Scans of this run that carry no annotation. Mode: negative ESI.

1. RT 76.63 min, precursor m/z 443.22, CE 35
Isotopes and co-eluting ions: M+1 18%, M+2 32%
157.0927	11
160.8772	10
193.0672	7
201.0768	8
214.9059	14
243.2245	16
271.3351	10
277.2968	15
298.8405	8
313.2291	10
331.3694	12
335.1580	26
337.0952	8
341.8700	40
353.3547	30
357.1494	10
357.9297	15
365.3718	16
368.7755	14
397.0853	36
398.9411	12
401.1235	7
406.0956	39
407.1837	100
408.2446	79
415.5003	15
425.1638	41
427.3922	7

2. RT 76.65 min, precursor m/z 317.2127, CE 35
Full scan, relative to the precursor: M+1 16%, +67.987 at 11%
299.2509	100

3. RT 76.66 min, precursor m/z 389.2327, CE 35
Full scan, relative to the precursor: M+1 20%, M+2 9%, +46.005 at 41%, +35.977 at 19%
142.9913	5
171.1687	21
186.9779	8
201.2481	30
205.0874	20
216.9360	5
219.2648	17
233.2940	30
235.0482	9
247.2677	31
255.2719	6
261.2693	44
275.2559	43
287.2602	7
289.1814	40
302.0264	9
315.3159	22
325.3940	7
329.2313	7
343.1187	23
346.2302	11
351.2469	4
353.2256	29
354.1851	4
359.3190	11
370.7050	28
371.3476	100

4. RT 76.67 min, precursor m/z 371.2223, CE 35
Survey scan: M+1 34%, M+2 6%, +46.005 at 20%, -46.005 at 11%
313.0760	5
325.3488	8
335.1373	8
353.3428	100

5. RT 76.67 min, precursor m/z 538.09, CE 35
179.9405	6
244.1893	5
257.0336	4
279.9616	4
282.3170	8
287.2166	6
292.1369	7
310.1163	12
331.2068	8
338.1194	6
353.3306	11
413.2885	5
414.0032	7
422.2278	6
446.1285	20
452.0908	12
484.2551	11
492.2936	16
493.8558	7
500.1904	6
501.7839	100
502.4814	21
520.0022	17

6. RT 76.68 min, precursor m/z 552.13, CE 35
168.8893	4
203.8849	9
219.8925	15
221.7893	48
222.9875	5
279.0923	8
454.2767	19
456.2834	100
484.3579	4
505.8417	10
507.7510	6
514.0157	20
516.2446	54
534.5466	12
535.4293	4
537.2351	7

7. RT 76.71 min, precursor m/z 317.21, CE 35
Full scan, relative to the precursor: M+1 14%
299.2139	100

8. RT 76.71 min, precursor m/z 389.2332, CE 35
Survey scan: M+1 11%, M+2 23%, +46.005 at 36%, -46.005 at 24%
158.9781	10
172.9969	12
201.1496	6
205.0553	11
219.0334	11
233.1713	13
247.2219	11
261.1467	25
273.2303	6
275.2390	47
287.1946	11
289.2687	15
301.1461	6
303.2037	11
339.1603	9
343.3586	8
345.0248	11
353.2363	4
370.3934	8
371.3130	100
372.4030	11
373.2757	6

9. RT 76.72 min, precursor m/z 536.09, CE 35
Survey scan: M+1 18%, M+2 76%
200.9292	11
214.8718	5
215.9774	8
225.9101	5
244.1949	9
330.2816	4
344.2131	9
406.4734	6
438.9744	5
448.3611	6
460.1010	7
462.0760	7
471.9319	13
490.3273	6
491.3528	7
497.2256	5
498.2610	41
500.0994	100
505.7405	8
517.4512	11
518.4236	13

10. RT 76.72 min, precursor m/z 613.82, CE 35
237.1595	7
242.9643	36
263.0064	13
277.8814	19
331.2626	15
340.6650	13
397.3678	38
430.1484	7
452.4611	27
469.3781	14
481.4454	55
486.2919	18
494.4683	10
503.4307	22
509.2039	16
527.2012	22
529.2574	8
543.7149	40
545.8540	31
552.2697	21
559.1735	9
567.2274	31
568.0965	14
569.4378	78
577.3380	45
578.1144	10
591.4643	50
595.2173	100

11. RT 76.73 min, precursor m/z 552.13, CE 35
203.9963	9
220.0083	13
221.8510	89
259.3258	4
307.9196	9
314.0284	4
374.3280	6
454.1799	18
456.2172	100
465.3231	6
514.1162	19
516.0511	58
534.3308	17

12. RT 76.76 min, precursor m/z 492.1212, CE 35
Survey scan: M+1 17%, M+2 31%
454.1859	49
455.2797	22
456.2371	100
474.4193	4

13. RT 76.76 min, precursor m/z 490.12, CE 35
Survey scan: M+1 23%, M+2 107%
454.1736	100

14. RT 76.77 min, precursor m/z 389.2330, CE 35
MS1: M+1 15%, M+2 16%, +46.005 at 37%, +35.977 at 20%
128.9916	5
205.1875	7
215.0521	5
229.1354	5
233.2159	13
241.0933	5
247.2165	24
257.3039	4
259.1622	13
261.2691	38
275.1353	41
289.3622	24
301.3307	9
302.9015	9
315.3516	7
329.3167	19
339.3216	5
343.7416	6
353.2752	17
357.3759	6
371.3292	100
373.4533	11

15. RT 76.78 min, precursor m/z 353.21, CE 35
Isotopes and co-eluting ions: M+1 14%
182.8974	4
241.2085	5
309.1785	12
316.2125	7
317.1113	14
335.1996	100
335.8826	4
337.3371	25

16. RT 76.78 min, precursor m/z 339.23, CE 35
183.0366	36
295.2495	7
321.2868	100
322.0555	8
323.2842	22
339.2297	6

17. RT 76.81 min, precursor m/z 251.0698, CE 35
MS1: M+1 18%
83.0354	14
109.0100	4
123.0900	4
137.0810	8
139.0548	7
145.9245	26
153.1340	4
161.0586	10
166.9659	5
169.1700	7
179.0402	13
181.0041	12
182.8009	10
189.1388	6
195.1726	15
195.9029	4
205.1717	12
207.0882	90
208.0971	29
209.2009	69
214.9480	100
216.0493	5
220.9579	22
222.0975	32
223.1009	51
224.0713	23
233.1669	68
236.1049	13

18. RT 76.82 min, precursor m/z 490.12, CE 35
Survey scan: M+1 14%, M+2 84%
454.1849	100

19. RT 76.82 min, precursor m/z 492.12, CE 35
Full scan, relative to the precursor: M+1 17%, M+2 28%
454.2918	56
455.4528	30
456.3256	100
474.0201	5

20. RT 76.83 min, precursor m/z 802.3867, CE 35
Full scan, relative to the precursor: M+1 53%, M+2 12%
281.3469	50
417.4239	6
435.6597	7
478.4398	54
520.4722	18
562.5605	4
604.4470	30
622.4805	100
658.3035	7
744.1210	6
756.6981	11
759.0657	6
783.8696	5

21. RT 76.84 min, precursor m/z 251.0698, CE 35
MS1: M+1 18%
94.9502	14
136.9175	7
153.0584	10
161.7965	11
163.0796	15
175.1577	4
179.8559	70
182.8202	5
190.9238	5
195.1691	18
198.0554	7
207.0963	34
209.1314	95
215.8053	65
216.9318	100
221.9352	10
223.9858	57
231.9266	6
236.9408	14

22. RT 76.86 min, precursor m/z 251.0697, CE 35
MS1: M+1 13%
160.9366	6
166.1664	8
179.0432	11
180.1341	6
207.1255	100
208.1011	37
209.2240	64
214.9032	48
215.8932	9
223.1161	51
231.1022	8
233.1156	24
235.1066	9

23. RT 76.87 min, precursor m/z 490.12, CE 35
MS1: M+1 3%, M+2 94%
454.2500	100

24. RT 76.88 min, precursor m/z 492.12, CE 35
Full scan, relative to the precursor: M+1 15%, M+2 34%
445.8108	4
454.2682	37
455.3148	19
456.2203	100
457.2808	4

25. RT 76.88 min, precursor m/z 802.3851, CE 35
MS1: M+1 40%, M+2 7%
417.2796	12
432.3728	8
478.3906	98
520.3626	32
562.4412	9
604.4691	29
622.4095	100
716.0583	4
718.2614	5
765.6522	5
766.9781	5
784.5394	10

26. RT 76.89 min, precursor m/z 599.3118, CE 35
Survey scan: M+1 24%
220.9782	4
241.0639	100
283.3137	43
314.9138	5
373.1746	6
416.9910	7
419.3878	59
428.3484	8
437.3811	39
479.4475	8
502.7330	5
521.1719	6
553.1059	24
554.0033	8
554.8544	5
564.5444	9
569.9710	22
577.9584	6
581.3396	79

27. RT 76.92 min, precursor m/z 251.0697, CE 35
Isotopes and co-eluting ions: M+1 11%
110.0628	6
126.8611	5
133.0562	7
149.0169	14
163.8037	12
165.0294	5
166.9063	4
169.1380	7
174.1920	9
178.9678	5
181.0820	7
194.9857	12
207.1572	74
208.0988	52
209.0709	100
214.9664	95
222.1423	66
223.1607	63
224.0771	17
233.0926	71
248.9868	4

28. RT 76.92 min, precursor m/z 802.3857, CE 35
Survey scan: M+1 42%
322.1866	10
478.4023	100
485.3789	5
520.3561	22
562.5954	18
604.4902	49
622.4103	80
640.5836	6
713.9449	9
756.4266	6
765.8901	4
791.0233	4

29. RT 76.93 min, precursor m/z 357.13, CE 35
277.2943	100
339.3264	55
341.3925	10

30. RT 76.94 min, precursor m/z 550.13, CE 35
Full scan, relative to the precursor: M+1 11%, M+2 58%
201.9140	10
219.7891	88
271.1865	5
311.8947	6
336.1074	10
454.2646	100
475.3197	7
487.3668	4
503.3528	7
505.8393	12
514.2513	27
532.1035	16
533.0693	4

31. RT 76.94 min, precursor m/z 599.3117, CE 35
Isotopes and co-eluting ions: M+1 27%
241.0840	28
261.2307	5
419.2538	69
425.3349	6
437.3905	19
479.2746	29
515.0482	4
525.2636	4
539.2510	12
553.0427	8
554.7859	4
556.5583	6
563.1251	5
581.3771	100

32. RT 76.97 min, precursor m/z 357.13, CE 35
277.2028	100
339.2365	45
341.2620	7

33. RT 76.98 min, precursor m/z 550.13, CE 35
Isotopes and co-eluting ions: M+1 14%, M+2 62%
166.9317	5
201.7599	16
217.7541	6
219.9294	91
265.2814	5
394.1500	5
402.9092	4
426.0397	6
454.2230	100
474.4307	8
496.5676	11
503.5751	6
506.5540	6
514.0954	45
531.4616	7
532.3989	26
533.1275	6

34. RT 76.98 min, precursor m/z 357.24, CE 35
277.2261	100
278.2807	6
339.2348	35

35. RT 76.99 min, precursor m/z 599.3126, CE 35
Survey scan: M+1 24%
241.0183	52
419.4882	40
437.2568	7
479.5007	13
503.4426	12
553.0264	16
563.0754	12
565.4301	4
569.5012	5
581.2921	100

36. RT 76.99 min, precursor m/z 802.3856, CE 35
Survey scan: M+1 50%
282.2404	16
417.4365	4
435.3432	6
464.0329	6
478.3506	51
479.3942	32
520.3314	25
562.3511	7
604.3225	27
605.4401	20
622.4155	100
623.4821	37
743.4540	6
771.4547	8

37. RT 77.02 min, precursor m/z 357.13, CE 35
277.2913	100
339.2939	45
341.3584	5

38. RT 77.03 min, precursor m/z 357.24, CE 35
277.2298	100
278.3321	6
339.2524	40
341.4136	6

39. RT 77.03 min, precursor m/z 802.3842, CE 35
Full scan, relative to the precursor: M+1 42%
281.2813	84
282.3486	37
322.7289	14
478.2996	53
479.3215	57
520.6319	33
521.5543	10
562.3433	10
563.5656	7
604.3884	25
605.4175	41
622.4290	100
623.4461	60
728.9393	4
742.6436	4
743.8290	6
757.1184	5
766.7203	7
784.9052	6

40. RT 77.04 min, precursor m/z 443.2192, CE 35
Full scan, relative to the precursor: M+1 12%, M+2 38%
160.8253	8
173.2262	8
177.1232	5
201.1084	9
209.2394	5
225.2659	18
275.2769	9
292.9564	5
311.3378	6
335.3148	29
337.3748	10
348.9435	4
353.3187	23
355.2037	13
369.0126	6
383.0858	8
387.2433	11
388.6669	10
397.3599	4
398.2246	24
399.1691	5
401.1025	8
406.2607	47
407.2227	100
408.1722	40
424.8133	21
425.9243	9
441.1606	10

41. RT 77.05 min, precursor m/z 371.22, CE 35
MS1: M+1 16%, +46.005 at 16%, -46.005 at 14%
327.3341	5
353.2102	100

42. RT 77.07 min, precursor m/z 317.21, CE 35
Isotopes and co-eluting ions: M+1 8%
299.2607	100

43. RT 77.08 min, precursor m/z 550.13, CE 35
166.8943	8
219.8649	96
258.2536	4
295.2198	4
454.2772	100
460.2672	4
463.4747	5
478.0184	5
503.9984	9
506.1946	4
514.2797	58

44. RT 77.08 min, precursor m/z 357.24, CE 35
277.2169	100
278.2718	8
323.2170	4
339.2897	29
341.3377	7

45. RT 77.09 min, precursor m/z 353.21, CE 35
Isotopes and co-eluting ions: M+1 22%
257.1744	8
259.1877	15
309.2568	11
311.2545	5
317.1640	9
335.2459	100
337.3136	25

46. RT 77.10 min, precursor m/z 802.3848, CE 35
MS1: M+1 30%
281.2619	77
282.3195	29
303.0836	7
322.2797	19
435.5156	4
461.2756	5
471.2021	26
472.4498	13
478.3779	82
479.3193	50
520.2542	33
521.4182	26
537.9406	7
604.3796	66
605.1526	24
605.7535	11
622.4038	98
623.3443	100
671.2227	9
738.7687	4
758.9977	4
767.1883	10

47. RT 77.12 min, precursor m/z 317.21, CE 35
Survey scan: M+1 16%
299.2467	100

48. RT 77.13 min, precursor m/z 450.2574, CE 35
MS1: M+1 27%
196.0497	4
253.3033	100
414.1069	8

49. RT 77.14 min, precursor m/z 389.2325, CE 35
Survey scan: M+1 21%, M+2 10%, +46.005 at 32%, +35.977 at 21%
157.1739	6
171.1536	6
183.8623	5
187.0779	8
190.9131	7
205.1914	6
213.2427	6
219.1618	22
227.1403	8
232.9781	32
245.1257	7
259.0699	7
261.2075	26
271.2276	5
275.3205	36
289.2075	10
301.2560	18
304.9687	8
315.3312	5
329.2987	4
343.1138	22
345.1383	18
353.2159	16
357.2854	9
366.3820	6
371.2935	100
372.3510	7

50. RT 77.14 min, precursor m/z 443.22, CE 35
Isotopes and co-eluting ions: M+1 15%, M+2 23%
150.8169	39
229.0291	9
243.1459	9
245.2646	6
276.2883	24
277.1748	17
286.9421	7
313.0871	8
337.2603	14
339.1921	26
344.3253	9
348.2104	9
353.2452	43
355.2105	9
359.2025	31
381.3878	11
382.8524	14
385.7716	12
387.4726	13
397.1670	74
397.7830	18
400.2109	10
402.0973	7
406.2527	44
407.1708	100
408.1960	73
424.4934	27
425.4541	70

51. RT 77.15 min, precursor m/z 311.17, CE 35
182.9319	100
183.9042	16
197.0804	11
197.9169	7
214.7902	5
239.2251	5
249.2434	14
265.2314	5
267.1891	20
293.2843	71
295.3552	5

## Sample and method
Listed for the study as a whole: food metagenome, blank sample
MS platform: LTQ-FT (Thermo Fisher Scientific)
Sample: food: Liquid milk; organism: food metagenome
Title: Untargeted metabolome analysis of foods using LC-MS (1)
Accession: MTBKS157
